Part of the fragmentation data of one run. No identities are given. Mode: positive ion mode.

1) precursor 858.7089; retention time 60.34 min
mass/charge  norm. int.
800.6379  16
782.6526  100
638.6688  4
620.6830  16

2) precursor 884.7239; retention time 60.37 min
mass/charge  norm. int.
744.4798  8
694.6710  7
646.6048  13
630.6028  8
628.6038  27
616.6037  12
282.2771  13
264.2680  100
252.2681  15
184.0740  7

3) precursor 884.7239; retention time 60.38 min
mass/charge  norm. int.
826.6560  14
808.6394  100
646.6419  15

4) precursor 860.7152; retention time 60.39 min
mass/charge  norm. int.
802.7627  14
784.7428  100
783.7509  15
640.6267  7
622.7686  9
621.6495  4

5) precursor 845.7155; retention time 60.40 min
mass/charge  norm. int.
186.0774  19
185.0766  29
184.0730  100

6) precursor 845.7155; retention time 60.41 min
mass/charge  norm. int.
828.2704  20
784.9557  13
743.5299  42
667.7191  16
663.3915  20
660.8854  24
562.4438  24
537.0894  21
185.0862  61
184.0979  100

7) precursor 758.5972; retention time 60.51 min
mass/charge  norm. int.
740.7351  31
617.6877  100
522.3093  11
419.2013  8
393.3842  13
391.3400  34
390.3521  8
369.3148  7
368.4111  15
184.1609  36

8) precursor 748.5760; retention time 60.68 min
mass/charge  norm. int.
730.6556  14
650.6224  20
649.6306  8
607.6136  98
575.4324  7
522.5883  6
385.3559  13
364.2405  34
184.8127  9
184.0329  100

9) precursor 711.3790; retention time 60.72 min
mass/charge  norm. int.
694.2966  65
693.0341  7
666.4825  11
665.5183  16
591.6285  4
339.9685  24
337.3298  100
319.3752  18

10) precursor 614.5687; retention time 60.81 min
mass/charge  norm. int.
614.5637  85
280.2632  12
264.2683  13
262.2522  100
250.2523  42
238.2527  4

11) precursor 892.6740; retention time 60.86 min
mass/charge  norm. int.
833.5945  7
832.6241  16
707.6421  7
606.5282  5
526.4368  4
183.9719  100

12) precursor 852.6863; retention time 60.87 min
mass/charge  norm. int.
834.9524  80
833.8046  36
790.7311  37
754.7418  36
669.6492  37
655.5153  33
598.3608  31
509.2204  32
468.3845  39
183.9886  100

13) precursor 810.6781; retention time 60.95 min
mass/charge  norm. int.
633.5604  8
631.5873  5
630.5902  4
366.3771  4
265.2712  6
264.2527  6
263.2560  11
262.2531  7
185.0770  16
184.0728  100

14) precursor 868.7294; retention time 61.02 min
mass/charge  norm. int.
810.7216  57
810.0621  6
792.7385  100
648.6277  9
630.6611  13
184.0268  14

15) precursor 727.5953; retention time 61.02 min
mass/charge  norm. int.
710.6051  57
709.8141  99
684.5990  84
669.6167  53
654.5496  29
630.4778  31
629.5845  100
586.5803  68
565.5181  29
364.3389  29

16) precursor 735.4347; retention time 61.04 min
mass/charge  norm. int.
719.4559  39
718.5143  19
380.4704  81
379.3859  44
362.3981  23
361.3823  14
322.9207  6
322.0035  26
185.1123  22
184.0179  100

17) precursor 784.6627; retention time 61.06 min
mass/charge  norm. int.
657.0428  5
615.5710  6
592.6016  5
509.8182  5
462.0299  5
265.2693  7
264.2679  16
185.0758  13
184.0727  100
137.9746  5

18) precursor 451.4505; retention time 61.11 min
mass/charge  norm. int.
397.3696  100
379.3705  4
377.3369  20

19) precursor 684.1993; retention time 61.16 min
mass/charge  norm. int.
429.0879  33
359.0277  100
355.0693  56
341.0170  59
299.0610  16
285.0090  22
239.0943  18
225.0424  30
221.0838  37
149.0446  30

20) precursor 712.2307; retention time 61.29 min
mass/charge  norm. int.
704.5516  26
696.6199  22
695.7139  100
694.6794  19
649.8724  25
625.6025  19
566.6203  36
532.6974  28
439.3960  38
368.3994  38

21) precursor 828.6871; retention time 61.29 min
mass/charge  norm. int.
185.0762  10
184.0728  100
124.9995  8

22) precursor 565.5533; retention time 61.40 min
mass/charge  norm. int.
547.4456  51
509.2426  10
327.2758  22
310.3033  24
309.3348  41
299.1419  41
282.2329  9
281.3518  100
225.2533  14
155.0796  12

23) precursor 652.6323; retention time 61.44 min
mass/charge  norm. int.
635.5202  25
634.7231  25
368.3625  28
342.3013  89
341.2965  100
312.1877  15
267.3074  28
211.2243  33
201.2209  15
142.1509  17

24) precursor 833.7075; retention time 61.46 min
mass/charge  norm. int.
833.7158  100
816.6868  3
775.5847  1
747.5275  5
649.6163  2
184.9718  4
183.9820  26

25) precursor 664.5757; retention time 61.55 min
mass/charge  norm. int.
647.5750  100
646.8811  22
629.5622  21
608.3842  71
552.4424  9
362.2773  9
343.2922  34
342.3018  56
341.3261  24
288.2354  8

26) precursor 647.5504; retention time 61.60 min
mass/charge  norm. int.
629.5917  100
362.3015  12
343.2862  32
342.2360  47
341.2692  32
289.2177  23
288.1734  49
287.2292  35
270.2541  13
269.2200  11

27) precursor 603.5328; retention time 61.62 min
mass/charge  norm. int.
603.5289  100
585.6409  35
584.7088  6
529.4974  11
339.2195  17
321.2517  7
291.2551  5
265.1579  51
264.2097  16
247.1860  7

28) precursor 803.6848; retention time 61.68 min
mass/charge  norm. int.
785.7137  30
760.6632  5
662.7047  5
641.5201  11
186.0092  7
185.0781  29
183.9912  100

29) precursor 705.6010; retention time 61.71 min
mass/charge  norm. int.
393.2931  15
392.2908  16
314.2759  83
313.2730  100
306.2788  4
260.9998  5
184.0730  17
106.8661  5
95.9255  4
95.0856  5

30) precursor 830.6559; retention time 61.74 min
mass/charge  norm. int.
787.6124  100
704.8944  7
693.6312  10
689.5756  8
562.7621  6
537.3223  14
519.9813  5
473.3464  5
414.2424  12
184.0209  34

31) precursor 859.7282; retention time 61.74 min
mass/charge  norm. int.
674.5193  18
652.5377  8
209.0011  4
207.9977  60
186.0774  16
185.0766  25
184.0730  100
120.9660  8

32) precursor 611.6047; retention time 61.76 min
mass/charge  norm. int.
595.0018  38
481.6928  50
479.3391  56
411.4482  64
405.4719  77
321.2156  36
299.3240  34
287.2417  100
235.2034  66
171.0830  39

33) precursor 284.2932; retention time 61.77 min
mass/charge  norm. int.
284.2901  100
267.2363  9
266.2415  10
256.1854  1
248.3051  4
228.2510  1
178.1130  2
154.1255  1
125.1065  1
102.0070  1

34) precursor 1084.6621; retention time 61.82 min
mass/charge  norm. int.
1067.8090  100
1066.9973  38
1049.0184  5
1021.9855  4
1011.7300  28
743.5061  6
686.7648  4
478.3400  7
460.2855  4
446.1583  4

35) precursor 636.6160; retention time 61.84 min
mass/charge  norm. int.
618.6669  100
617.6920  7
606.6137  21
413.4675  5
282.2877  5
265.2553  7

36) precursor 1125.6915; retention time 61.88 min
mass/charge  norm. int.
1108.2659  4
1107.5759  7
1067.6581  47
1066.0093  5
1011.5719  100
956.2008  12
955.4502  84
899.4459  24

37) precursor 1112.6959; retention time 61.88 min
mass/charge  norm. int.
955.5173  21
899.4534  59
843.3911  100
787.3306  55
731.2665  17
675.2039  6

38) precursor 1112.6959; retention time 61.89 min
mass/charge  norm. int.
1067.6674  80
1011.5950  100
955.5236  40
899.5062  7

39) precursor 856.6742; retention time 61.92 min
mass/charge  norm. int.
838.8618  17
838.1437  10
826.6261  10
813.8173  23
797.6721  100
769.4480  15
716.4006  8
694.6005  8
673.5864  9
183.9750  52

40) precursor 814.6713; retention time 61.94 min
mass/charge  norm. int.
796.7587  29
771.5288  24
716.6323  9
673.5745  22
652.7106  100
651.6875  18
650.8964  12
629.6370  32
607.6907  6
184.0600  11

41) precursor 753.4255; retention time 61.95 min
mass/charge  norm. int.
734.6439  58
709.6002  100
695.4629  10
694.6387  20
664.6470  22
655.6244  14
468.1245  9
415.1751  13
414.4225  11
412.1328  24

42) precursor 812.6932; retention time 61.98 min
mass/charge  norm. int.
794.6629  5
660.0454  4
632.6323  29
627.5277  11
605.5504  21
284.2938  9
207.9976  100
185.0769  12
184.0728  90
120.9660  15

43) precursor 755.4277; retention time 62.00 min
mass/charge  norm. int.
737.6357  39
736.5813  32
711.5540  50
697.5470  56
695.5725  100
667.7595  18
614.5948  80
562.8110  17
393.2755  29
392.1930  45

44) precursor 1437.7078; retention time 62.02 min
mass/charge  norm. int.
1419.9701  100
1406.0050  12
1394.5966  12
1197.4890  13
1093.9576  17
811.5194  18
804.0143  22
787.4156  30
713.7903  17
644.4538  19

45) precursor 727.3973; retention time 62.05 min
mass/charge  norm. int.
710.2627  100
353.3473  48
352.3786  32
351.2990  78
342.0453  12
340.9609  8
339.9888  14
335.2531  10
334.3394  13
333.3210  20

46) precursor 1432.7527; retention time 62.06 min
mass/charge  norm. int.
1415.1143  49
1373.8885  61
1299.0455  26
1227.1213  55
805.5520  72
798.4149  63
797.6381  41
782.5416  100
781.5745  33
729.4857  31

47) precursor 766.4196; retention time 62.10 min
mass/charge  norm. int.
668.4738  25
625.5148  33
339.2877  16
282.2774  10
264.2679  100
252.2673  12
185.0781  5
184.0727  45
164.0073  8
95.0855  10

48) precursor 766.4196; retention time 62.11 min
mass/charge  norm. int.
723.5830  100
668.6837  67
642.5914  20
641.7969  20
627.4221  18
619.7164  21
604.7761  21
586.7257  43
322.3661  19
184.0770  20

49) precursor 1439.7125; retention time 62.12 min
mass/charge  norm. int.
1421.9506  100
1420.9728  74
1393.3335  32
1081.6306  29
820.3799  27
813.5886  71
811.4336  30
789.3468  66
786.4540  28
745.1694  31

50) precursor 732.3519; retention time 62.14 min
mass/charge  norm. int.
732.3524  100
184.0729  93

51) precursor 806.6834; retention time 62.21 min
mass/charge  norm. int.
644.6476  36
628.6486  12
626.6304  100
278.2294  6
264.2125  35

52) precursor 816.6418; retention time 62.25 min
mass/charge  norm. int.
798.6696  53
773.5804  98
718.6366  100
692.4374  44
679.6021  40
662.9655  30
578.5906  37
533.4310  58
185.0539  29
184.0807  58

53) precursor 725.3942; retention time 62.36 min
mass/charge  norm. int.
708.2898  70
627.6306  7
364.2389  5
351.3218  100
340.0612  25

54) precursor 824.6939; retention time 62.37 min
mass/charge  norm. int.
806.6776  15
765.5789  100
683.6389  7
644.6500  8
643.7460  5

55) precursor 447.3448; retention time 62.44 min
mass/charge  norm. int.
431.1208  11
429.4285  12
405.1698  8
387.4705  7
372.9511  6
339.2417  7
307.0982  37
293.3549  7
289.1646  100
141.1415  59

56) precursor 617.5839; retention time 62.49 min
mass/charge  norm. int.
599.6141  67
333.3561  19
309.3773  15
307.2488  100
305.2962  20
293.3582  8
289.3238  12
279.2185  7
275.3191  5
264.3116  11

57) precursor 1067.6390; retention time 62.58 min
mass/charge  norm. int.
955.5108  15
899.4522  36
843.3908  100
787.3287  67
731.2679  18
417.2863  10

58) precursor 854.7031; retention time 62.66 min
mass/charge  norm. int.
837.9138  24
836.8125  40
820.7874  43
811.6776  100
809.9850  32
796.8490  14
713.6243  14
669.6776  41
561.5000  15
470.4805  16

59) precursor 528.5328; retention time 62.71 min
mass/charge  norm. int.
511.6060  60
430.6949  39
402.3078  44
400.4619  100
388.3817  57
317.3818  59
311.1987  85
260.0972  38
254.1302  36
245.2025  51

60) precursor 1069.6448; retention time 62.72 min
mass/charge  norm. int.
1013.6132  100
1012.7031  15
957.5691  14

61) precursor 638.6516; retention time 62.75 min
mass/charge  norm. int.
621.3268  80
593.6303  100
501.3032  65
365.4499  31

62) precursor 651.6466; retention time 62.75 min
mass/charge  norm. int.
635.4075  4
634.6732  15
594.6183  100
593.6940  11

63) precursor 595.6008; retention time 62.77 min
mass/charge  norm. int.
329.3428  6
328.3399  22
327.3365  15
312.3167  26
311.3131  100
310.3092  70
309.3265  15

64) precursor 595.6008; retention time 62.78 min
mass/charge  norm. int.
577.7151  22
576.5724  7
329.3732  6
328.3277  39
311.3416  51
310.3237  100
309.2527  65

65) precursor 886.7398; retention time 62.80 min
mass/charge  norm. int.
795.8547  4
648.6272  12
630.6177  40
618.6187  10
282.2786  13
264.2679  100
252.2668  16
184.0736  6

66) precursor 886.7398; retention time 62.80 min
mass/charge  norm. int.
851.6323  11
850.7048  22
828.6509  11
810.6222  100
648.7959  11

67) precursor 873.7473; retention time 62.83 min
mass/charge  norm. int.
186.0772  17
185.0766  29
184.0729  100

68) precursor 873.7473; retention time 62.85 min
mass/charge  norm. int.
843.5389  25
802.2000  17
783.6600  12
753.7061  10
575.5137  26
507.4317  18
506.6146  13
225.0418  10
184.9861  27
184.0505  100

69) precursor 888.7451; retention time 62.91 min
mass/charge  norm. int.
871.9685  7
870.7789  14
831.9231  4
830.8229  20
812.8461  100
811.8174  10
810.8566  5
650.8218  6

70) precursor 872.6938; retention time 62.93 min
mass/charge  norm. int.
855.9652  5
506.3423  11
466.5479  8
185.9993  8
185.0149  22
183.9997  100

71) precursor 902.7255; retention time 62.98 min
mass/charge  norm. int.
884.5774  36
866.9067  16
865.8331  16
846.1809  100
841.9480  17
665.0537  16
619.5897  53
579.6414  21
451.5019  28
392.9915  15

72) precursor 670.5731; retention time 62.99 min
mass/charge  norm. int.
667.9372  13
652.7534  100
628.2817  12
598.5128  6
572.6965  8
570.7118  19
564.3634  23
422.4677  12
286.0944  13
218.0817  11

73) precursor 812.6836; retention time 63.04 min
mass/charge  norm. int.
650.6509  49
649.6512  14
648.6792  5
634.6488  9
632.6442  100
631.7131  31
630.6694  12
620.6912  4

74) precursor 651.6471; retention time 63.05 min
mass/charge  norm. int.
633.6647  100
621.7029  17
593.7066  39

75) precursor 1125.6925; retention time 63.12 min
mass/charge  norm. int.
1107.8160  32
1067.8491  94
1066.6373  65
1037.7225  27
1025.9469  40
1007.5208  31
771.6422  36
516.4315  38
487.5438  45
475.3048  100

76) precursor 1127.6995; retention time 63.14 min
mass/charge  norm. int.
1110.0116  94
1072.9027  41
1068.0825  32
956.0259  39
766.8159  35
545.7657  100
543.1371  32
500.3113  46
477.4083  40
399.8673  33

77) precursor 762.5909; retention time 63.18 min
mass/charge  norm. int.
762.5936  100
744.5989  4
733.2018  4
719.5413  3
621.5120  3
573.1517  3
566.4030  3
311.6780  3
283.0884  3
184.0427  29

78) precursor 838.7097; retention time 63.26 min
mass/charge  norm. int.
779.6142  23
655.6189  87
653.5499  11
292.2903  13
291.2869  39
290.2834  45
278.2815  12
207.9972  21
184.0728  100
146.9814  27

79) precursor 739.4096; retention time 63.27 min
mass/charge  norm. int.
722.4651  43
721.6154  16
365.3398  100
347.2723  23
339.9623  19

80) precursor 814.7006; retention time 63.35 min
mass/charge  norm. int.
673.5112  26
651.5269  7
466.8949  7
437.9532  5
311.7880  6
257.2845  5
184.0727  100
125.0571  6
120.9662  13
112.0859  6

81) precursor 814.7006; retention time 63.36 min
mass/charge  norm. int.
814.6935  6
796.7042  100
771.5747  14
716.5305  4
673.5220  22
652.7312  4
634.7341  7
629.5974  15

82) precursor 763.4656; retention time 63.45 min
mass/charge  norm. int.
745.6964  50
718.7672  87
623.6665  37
616.8654  44
525.3746  33
493.6886  52
470.2592  31
431.1157  37
186.0417  60
183.9984  100

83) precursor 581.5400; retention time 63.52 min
mass/charge  norm. int.
563.6984  13
560.0917  9
551.6469  10
539.4148  11
525.2271  100
509.5896  15
478.5069  6
393.0539  7
385.3860  7
239.2169  12

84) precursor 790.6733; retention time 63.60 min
mass/charge  norm. int.
773.4979  30
692.3385  8
690.5267  13
649.6648  20
628.4401  16
614.8425  13
605.6395  100
522.3204  19
311.2822  11
184.0295  47

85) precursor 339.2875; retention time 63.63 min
mass/charge  norm. int.
339.2837  79
265.2596  100
247.2166  48
195.2343  9
177.1595  9
139.0535  7
137.0996  9
135.0688  22
121.0934  21
111.1484  7

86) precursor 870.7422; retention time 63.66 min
mass/charge  norm. int.
812.6581  69
794.6788  100
650.6461  9
632.6389  14
183.9699  69

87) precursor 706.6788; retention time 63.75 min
mass/charge  norm. int.
580.3575  6
409.3308  5
407.3147  8
264.2682  13
184.0729  100

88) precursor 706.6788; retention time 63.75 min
mass/charge  norm. int.
689.7838  76
689.0358  59
648.6923  100
630.6355  42
581.3481  39
580.5143  89
579.5433  38
409.3999  39
407.4080  48
184.1399  88

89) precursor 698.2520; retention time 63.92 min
mass/charge  norm. int.
369.1211  11
355.0691  8
299.0612  41
295.1026  30
281.0506  33
239.0945  47
225.0426  84
221.0840  100
167.0551  15
149.0447  62

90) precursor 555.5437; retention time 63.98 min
mass/charge  norm. int.
537.4380  59
509.4001  66
499.1731  38
460.4629  47
448.8761  67
447.4612  35
414.4724  32
309.1875  41
270.1968  39
259.2778  100

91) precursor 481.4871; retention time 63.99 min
mass/charge  norm. int.
481.4901  47
427.4337  100
426.4341  81
425.4911  8
407.4333  14
406.4121  13

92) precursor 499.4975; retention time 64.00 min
mass/charge  norm. int.
499.4931  100
481.9902  36
456.2360  5
442.7090  13
344.9457  10
163.1283  7

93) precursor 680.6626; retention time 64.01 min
mass/charge  norm. int.
680.6664  31
663.7116  12
662.7360  100
622.7200  13
607.7828  11
575.5872  11
424.4825  14
423.4260  12
407.1100  9
314.2830  9

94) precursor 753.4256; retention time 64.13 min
mass/charge  norm. int.
736.9242  10
735.7865  100
709.7233  35
688.4844  22
655.6733  46
654.5548  13
633.8501  13
573.8336  11
451.4410  19
385.3608  12

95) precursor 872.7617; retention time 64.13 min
mass/charge  norm. int.
634.6492  24
284.2937  5
186.0771  5
185.0765  15
184.0729  100

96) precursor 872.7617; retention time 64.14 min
mass/charge  norm. int.
854.6674  22
836.7407  60
814.8452  60
710.9974  13
687.5253  13
652.7015  21
598.5608  100
597.6478  11
524.3993  9
184.0575  27

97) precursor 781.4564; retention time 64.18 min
mass/charge  norm. int.
763.8678  100
753.6985  26
750.0581  27
738.6223  81
722.5323  22
719.8717  33
639.0564  61
600.7137  58
569.5657  23
265.1653  43

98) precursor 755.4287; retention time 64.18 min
mass/charge  norm. int.
738.3479  92
381.4257  79
380.4356  64
379.3794  100
363.3968  23
362.4445  13
361.3967  38
342.0225  16
341.0621  11
340.0244  17

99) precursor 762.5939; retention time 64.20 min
mass/charge  norm. int.
762.5903  100
592.5413  3
185.0722  7
183.9568  64

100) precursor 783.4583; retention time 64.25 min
mass/charge  norm. int.
765.7413  47
740.8446  78
724.6007  100
723.9642  20
720.9026  18
621.6978  38
620.5316  18
603.6986  88
600.5690  35
184.1501  65

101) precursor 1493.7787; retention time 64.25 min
mass/charge  norm. int.
623.5012  16
597.4868  19
337.2727  11
311.2571  18
274.9687  100
256.9579  14
203.1786  5
121.1011  5
119.0853  5
95.0854  6

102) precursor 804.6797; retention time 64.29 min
mass/charge  norm. int.
786.8867  8
786.0454  8
768.6415  6
745.6112  25
706.6871  40
663.8564  23
651.5974  62
520.3704  8
464.3474  10
184.0196  100

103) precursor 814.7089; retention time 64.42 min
mass/charge  norm. int.
673.5145  31
651.5338  8
207.9973  12
184.0728  100
164.0078  13
120.9658  9

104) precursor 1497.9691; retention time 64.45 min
mass/charge  norm. int.
900.4917  41
899.5353  90
898.4998  86
897.5049  54
875.5463  25
874.5868  85
873.5228  100
872.8115  48
624.5502  33
600.5510  23

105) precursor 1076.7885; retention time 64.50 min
mass/charge  norm. int.
1076.7914  100
1058.9962  4
1017.7648  5
766.7410  4
764.7365  5
551.5986  7
472.2196  4
470.3409  5
450.3997  5
426.3105  17

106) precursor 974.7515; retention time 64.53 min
mass/charge  norm. int.
957.8649  27
956.9645  25
933.1129  25
918.4248  100
876.9618  33
823.7090  25
578.6300  32
445.4192  25
424.3933  37
269.2580  41

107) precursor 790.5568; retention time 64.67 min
mass/charge  norm. int.
759.3925  24
754.5706  31
747.5239  72
649.5642  52
648.7236  20
628.4842  41
605.7693  100
551.7341  24
520.5049  20
184.0572  20

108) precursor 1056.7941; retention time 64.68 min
mass/charge  norm. int.
652.5490  6
651.6357  100
649.6539  12

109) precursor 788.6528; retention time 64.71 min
mass/charge  norm. int.
770.8180  17
758.6329  7
746.6788  8
745.7576  11
664.7603  7
647.7756  24
549.5197  9
524.6342  8
404.4381  9
184.1045  100

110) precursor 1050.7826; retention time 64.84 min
mass/charge  norm. int.
991.8336  11
867.9099  9
766.3156  8
764.5762  100
746.6327  25
725.6714  14
544.3297  7
526.3392  43
423.0383  6
400.1720  9

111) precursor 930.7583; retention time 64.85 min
mass/charge  norm. int.
912.7595  68
911.7166  27
871.8705  43
870.7688  100
867.7274  24
825.0101  18
807.8801  16
764.6848  15
665.7086  17
212.0711  18

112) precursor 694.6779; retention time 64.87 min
mass/charge  norm. int.
694.6716  58
677.7179  34
676.6776  100
649.6626  24
636.6088  87
621.7219  88
618.7817  20
579.7134  13
438.3859  16
412.3791  10

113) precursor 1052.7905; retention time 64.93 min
mass/charge  norm. int.
185.0766  17
184.0728  100
124.9995  10

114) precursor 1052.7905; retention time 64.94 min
mass/charge  norm. int.
1034.9689  100
1017.3872  26
1002.5774  23
952.9303  20
785.9702  28
766.6931  53
661.8278  21
426.1979  22
417.3732  24
402.3971  25

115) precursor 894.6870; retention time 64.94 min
mass/charge  norm. int.
894.6899  8
835.6176  19
711.6245  72
689.6431  43
467.2526  6
184.0729  11
146.9815  100

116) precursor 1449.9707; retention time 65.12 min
mass/charge  norm. int.
876.4795  57
875.8107  38
874.4878  79
873.6190  91
872.5978  80
849.4949  100
848.5374  83
599.7521  46
576.5097  41
573.4888  54

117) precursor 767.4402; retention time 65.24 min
mass/charge  norm. int.
755.1976  20
749.6851  40
669.5922  100
627.5753  17
593.1748  29
587.7175  81
463.3221  19
347.0504  35
265.2461  48
264.2648  47

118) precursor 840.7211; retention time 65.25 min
mass/charge  norm. int.
822.7770  100
753.7357  15
742.7251  19
678.8430  14
660.9275  30
655.5798  35
633.6615  21
553.6093  27
395.4449  15
367.2631  14

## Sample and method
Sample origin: Mus musculus
Acquired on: LTQ Orbitrap Velos
Sample: extract: MPLEx chloroform/methanol, lipid phase; strain: C57BL/6J; material: brain cortex; time: 1 days; method: LC-MS/MS lipidomics, positive mode, C18 150 mm; treatment: mock (PBS)
Dataset: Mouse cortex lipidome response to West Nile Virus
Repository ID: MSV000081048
